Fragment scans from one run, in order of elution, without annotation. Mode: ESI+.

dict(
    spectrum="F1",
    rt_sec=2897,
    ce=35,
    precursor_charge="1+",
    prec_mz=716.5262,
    ions=[(575.431, 10000)]
)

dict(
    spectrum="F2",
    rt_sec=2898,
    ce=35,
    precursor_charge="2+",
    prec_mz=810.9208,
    ions=[(308.237, 461), (666.039, 1749), (680.034, 8193), (680.997, 969), (722.533, 2654), (727.793, 972), (736.324, 10000), (736.966, 8467), (788.067, 3110), (788.880, 475), (793.105, 1694), (793.941, 581), (994.504, 538), (1065.420, 1439), (1066.445, 514), (1164.511, 2617), (1165.543, 1589), (1166.661, 402), (1221.527, 945), (1222.455, 579)]
)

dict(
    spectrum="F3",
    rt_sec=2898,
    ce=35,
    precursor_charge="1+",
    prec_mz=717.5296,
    ions=[(575.859, 3562), (576.478, 10000)]
)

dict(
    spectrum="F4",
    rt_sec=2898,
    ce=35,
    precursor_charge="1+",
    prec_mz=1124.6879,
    ions=[(995.654, 688), (1065.738, 2058), (1066.597, 10000), (1105.924, 540), (1106.646, 2347)]
)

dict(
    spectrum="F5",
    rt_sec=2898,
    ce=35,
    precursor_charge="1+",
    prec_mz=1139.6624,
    ions=[(1010.509, 434), (1081.569, 10000), (1082.596, 407), (1121.598, 3843)]
)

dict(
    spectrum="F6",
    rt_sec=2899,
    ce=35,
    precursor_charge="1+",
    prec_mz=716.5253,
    ions=[(575.413, 10000)]
)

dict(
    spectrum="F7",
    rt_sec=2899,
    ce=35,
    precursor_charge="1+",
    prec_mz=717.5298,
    ions=[(575.693, 1649), (576.489, 10000)]
)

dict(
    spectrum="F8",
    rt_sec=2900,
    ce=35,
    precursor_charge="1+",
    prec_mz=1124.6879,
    ions=[(995.537, 634), (1065.563, 4148), (1066.585, 10000), (1105.749, 1115), (1106.608, 2152)]
)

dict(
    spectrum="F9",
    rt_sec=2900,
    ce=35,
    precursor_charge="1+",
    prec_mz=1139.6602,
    ions=[(1010.430, 437), (1081.538, 10000), (1121.600, 4070)]
)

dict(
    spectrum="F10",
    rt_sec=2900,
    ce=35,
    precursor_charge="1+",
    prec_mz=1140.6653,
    ions=[(1011.634, 494), (1081.669, 2817), (1082.605, 10000), (1121.868, 1120), (1122.633, 4089)]
)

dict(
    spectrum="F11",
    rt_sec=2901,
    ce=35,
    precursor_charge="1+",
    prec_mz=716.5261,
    ions=[(575.468, 10000)]
)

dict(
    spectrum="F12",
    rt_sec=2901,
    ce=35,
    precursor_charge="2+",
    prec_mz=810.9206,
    ions=[(666.022, 1227), (679.820, 2468), (680.455, 2391), (722.380, 799), (723.016, 544), (727.701, 465), (736.553, 10000), (737.395, 933), (787.858, 1027), (788.620, 958), (793.176, 742), (1065.432, 727), (1164.552, 1515), (1165.513, 960), (1221.535, 729), (1222.539, 440)]
)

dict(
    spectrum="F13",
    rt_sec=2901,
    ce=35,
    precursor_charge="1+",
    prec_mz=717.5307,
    ions=[(575.668, 1617), (576.502, 10000)]
)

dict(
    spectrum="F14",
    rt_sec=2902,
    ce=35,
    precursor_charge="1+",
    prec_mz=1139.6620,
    ions=[(1010.489, 448), (1081.570, 10000), (1121.570, 4126)]
)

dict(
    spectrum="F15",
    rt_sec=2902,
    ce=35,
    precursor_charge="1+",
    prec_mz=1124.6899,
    ions=[(994.603, 477), (995.677, 687), (1065.573, 6123), (1066.580, 10000), (1105.703, 1801), (1106.609, 2383)]
)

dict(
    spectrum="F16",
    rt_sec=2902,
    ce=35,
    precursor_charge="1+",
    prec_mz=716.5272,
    ions=[(575.405, 10000)]
)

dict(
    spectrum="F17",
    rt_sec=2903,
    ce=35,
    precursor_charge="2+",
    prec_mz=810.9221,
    ions=[(308.217, 565), (665.755, 1219), (666.605, 1310), (679.770, 5718), (680.469, 4685), (722.345, 1360), (723.053, 1405), (727.578, 1013), (736.319, 10000), (736.964, 9131), (780.337, 407), (787.870, 1713), (788.492, 1376), (793.201, 1395), (793.848, 517), (801.699, 455), (994.396, 636), (1065.455, 1405), (1066.505, 697), (1164.448, 3308), (1165.450, 1460), (1221.549, 1505), (1222.535, 989)]
)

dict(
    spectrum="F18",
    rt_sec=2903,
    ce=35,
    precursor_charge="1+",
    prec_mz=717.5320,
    ions=[(575.706, 1644), (576.481, 10000)]
)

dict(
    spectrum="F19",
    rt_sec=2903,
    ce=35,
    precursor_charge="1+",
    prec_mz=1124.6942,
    ions=[(994.569, 631), (995.645, 693), (1065.627, 7241), (1066.596, 10000), (1096.699, 412), (1105.642, 1577), (1106.588, 2478)]
)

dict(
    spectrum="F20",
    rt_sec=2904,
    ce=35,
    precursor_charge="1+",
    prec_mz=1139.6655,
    ions=[(1081.574, 10000), (1121.566, 3762)]
)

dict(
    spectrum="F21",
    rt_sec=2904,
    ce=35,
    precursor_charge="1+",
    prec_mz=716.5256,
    ions=[(575.403, 10000)]
)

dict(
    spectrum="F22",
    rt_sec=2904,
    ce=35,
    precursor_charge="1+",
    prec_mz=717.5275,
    ions=[(575.420, 1385), (576.442, 10000)]
)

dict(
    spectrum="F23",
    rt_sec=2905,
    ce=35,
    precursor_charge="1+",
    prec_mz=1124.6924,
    ions=[(995.585, 781), (1038.625, 429), (1065.792, 3997), (1066.621, 10000), (1067.576, 432), (1096.702, 414), (1105.788, 916), (1106.668, 2491)]
)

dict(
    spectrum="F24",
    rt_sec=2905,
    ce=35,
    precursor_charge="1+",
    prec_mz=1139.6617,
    ions=[(1010.496, 421), (1081.587, 10000), (1121.580, 4062)]
)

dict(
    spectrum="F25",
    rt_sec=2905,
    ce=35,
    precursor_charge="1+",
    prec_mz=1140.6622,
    ions=[(1081.565, 2729), (1082.588, 10000), (1121.674, 1121), (1122.577, 3528)]
)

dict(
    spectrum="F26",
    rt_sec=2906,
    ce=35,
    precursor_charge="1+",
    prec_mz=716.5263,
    ions=[(575.422, 10000)]
)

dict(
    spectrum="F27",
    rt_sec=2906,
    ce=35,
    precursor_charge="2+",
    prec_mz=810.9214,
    ions=[(666.013, 1235), (680.072, 4961), (722.628, 1210), (727.643, 468), (736.554, 10000), (737.404, 1028), (787.851, 1096), (788.537, 912), (793.218, 802), (1065.462, 621), (1164.466, 1859), (1165.542, 1094), (1221.573, 647), (1222.558, 503)]
)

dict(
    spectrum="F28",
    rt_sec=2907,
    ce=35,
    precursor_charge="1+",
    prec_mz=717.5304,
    ions=[(576.362, 10000)]
)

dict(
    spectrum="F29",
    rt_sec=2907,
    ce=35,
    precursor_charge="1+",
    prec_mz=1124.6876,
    ions=[(995.466, 893), (1065.666, 2576), (1066.593, 10000), (1105.793, 597), (1106.664, 2302)]
)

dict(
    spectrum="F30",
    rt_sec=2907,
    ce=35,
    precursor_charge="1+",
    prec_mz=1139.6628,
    ions=[(1081.573, 10000), (1121.588, 3821)]
)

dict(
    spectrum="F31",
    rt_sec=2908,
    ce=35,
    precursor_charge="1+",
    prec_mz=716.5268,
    ions=[(575.436, 10000)]
)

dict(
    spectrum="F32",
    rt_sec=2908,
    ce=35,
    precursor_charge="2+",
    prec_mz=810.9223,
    ions=[(666.063, 1221), (680.041, 5889), (680.929, 768), (722.565, 1641), (727.600, 495), (736.572, 10000), (737.367, 945), (788.025, 1737), (793.092, 534), (994.627, 423), (1065.411, 773), (1066.466, 441), (1164.549, 1710), (1165.548, 1247), (1221.451, 750), (1222.498, 551)]
)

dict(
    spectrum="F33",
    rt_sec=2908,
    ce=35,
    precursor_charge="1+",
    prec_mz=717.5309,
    ions=[(575.656, 2263), (576.576, 10000)]
)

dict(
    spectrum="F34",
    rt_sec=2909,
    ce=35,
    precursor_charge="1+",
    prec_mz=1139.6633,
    ions=[(1010.546, 416), (1081.523, 10000), (1121.576, 3611)]
)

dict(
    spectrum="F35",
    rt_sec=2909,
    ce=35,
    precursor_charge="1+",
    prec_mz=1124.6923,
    ions=[(995.557, 713), (1065.829, 2462), (1066.642, 10000), (1067.615, 450), (1106.037, 875), (1106.667, 2277)]
)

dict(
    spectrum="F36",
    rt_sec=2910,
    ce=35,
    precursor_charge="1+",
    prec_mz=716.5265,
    ions=[(575.440, 10000)]
)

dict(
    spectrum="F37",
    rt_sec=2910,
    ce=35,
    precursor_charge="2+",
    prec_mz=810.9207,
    ions=[(666.041, 889), (679.828, 2927), (680.429, 2788), (722.675, 1498), (728.074, 570), (736.551, 10000), (737.385, 970), (787.835, 1271), (788.504, 988), (793.062, 567), (994.457, 524), (1065.417, 915), (1164.533, 1583), (1165.460, 928), (1221.496, 802)]
)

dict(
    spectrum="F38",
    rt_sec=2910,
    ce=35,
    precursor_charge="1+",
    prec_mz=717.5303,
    ions=[(575.718, 1812), (576.483, 10000)]
)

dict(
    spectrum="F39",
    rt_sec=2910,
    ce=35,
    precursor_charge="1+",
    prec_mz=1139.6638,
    ions=[(1010.506, 450), (1081.515, 10000), (1121.523, 3787)]
)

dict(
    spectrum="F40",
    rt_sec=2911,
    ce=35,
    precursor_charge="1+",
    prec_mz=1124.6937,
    ions=[(995.600, 593), (1038.737, 427), (1066.504, 10000), (1106.571, 2524)]
)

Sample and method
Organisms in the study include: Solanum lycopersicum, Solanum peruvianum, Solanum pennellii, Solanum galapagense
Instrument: LTQ-FT (Thermo Fisher Scientific)
Sample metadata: cultivar: LA1408; tissue: fruit; organism: Solanum galapagense
Data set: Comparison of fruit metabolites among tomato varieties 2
